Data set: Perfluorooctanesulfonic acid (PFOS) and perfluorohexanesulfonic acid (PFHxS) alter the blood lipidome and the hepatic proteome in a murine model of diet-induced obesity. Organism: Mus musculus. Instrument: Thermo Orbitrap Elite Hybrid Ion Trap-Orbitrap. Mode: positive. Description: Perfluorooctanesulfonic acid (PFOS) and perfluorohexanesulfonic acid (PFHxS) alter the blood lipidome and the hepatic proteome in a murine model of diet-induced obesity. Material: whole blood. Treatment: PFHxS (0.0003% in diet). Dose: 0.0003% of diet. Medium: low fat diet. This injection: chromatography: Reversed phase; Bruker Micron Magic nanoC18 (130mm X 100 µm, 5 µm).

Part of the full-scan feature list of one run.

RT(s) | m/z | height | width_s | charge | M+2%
3175 | 618.375 | 2.3e3 | 86 | - | -
3175 | 636.422 | 2.1e3 | 115 | - | -
3175 | 712.562 | 1.7e3 | 79 | - | -
3175 | 554.853 | 1.6e3 | 60 | - | -
3175 | 594.375 | 1.6e3 | 91 | - | -
3175 | 658.407 | 1.5e3 | 71 | - | -
3175 | 530.138 | 1.5e3 | 60 | - | -
3175 | 542.121 | 1.5e3 | 52 | - | -
3175 | 905.552 | 1.3e3 | 52 | - | -
3175 | 651.533 | 1.3e3 | 72 | - | -
3175 | 546.487 | 1.3e3 | 76 | - | -
3175 | 805.263 | 1.2e3 | 71 | - | -
3175 | 714.469 | 1.1e3 | 73 | - | -
3178 | 731.605 | 5.5e3 | 138 | 1 | -
3178 | 596.355 | 4.5e3 | 71 | 1 | -
3178 | 666.397 | 3.2e3 | 52 | 1 | -
3178 | 855.513 | 2.0e3 | 52 | - | -
3178 | 984.255 | 1.9e3 | 69 | - | -
3178 | 1054.295 | 1.8e3 | 88 | 1 | 77
3178 | 704.413 | 1.5e3 | 47 | - | -
3178 | 774.599 | 1.4e3 | 58 | - | -
3178 | 678.397 | 1.3e3 | 35 | - | -
3178 | 906.258 | 1.3e3 | 43 | - | -
3178 | 635.384 | 1.2e3 | 40 | - | -
3178 | 837.199 | 1.1e3 | 71 | - | -
3178 | 729.590 | 1.1e3 | 20 | - | -
3178 | 616.177 | 9.3e2 | 40 | - | -
3182 | 788.542 | 6.9e3 | 115 | 1 | 20
3182 | 764.542 | 6.2e3 | 71 | 1 | -
3182 | 636.386 | 4.8e3 | 52 | 1 | -
3182 | 672.279 | 4.8e3 | 40 | 1 | -
3182 | 810.524 | 2.7e3 | 134 | 1 | -
3182 | 620.944 | 2.7e3 | 60 | - | -
3182 | 632.391 | 2.4e3 | 84 | - | -
3182 | 652.381 | 2.2e3 | 96 | - | -
3182 | 613.180 | 2.2e3 | 120 | - | -
3182 | 912.144 | 2.0e3 | 63 | 1 | -
3182 | 861.526 | 2.0e3 | 52 | - | -
3182 | 650.438 | 1.9e3 | 121 | - | -
3182 | 581.285 | 1.7e3 | 27 | - | -
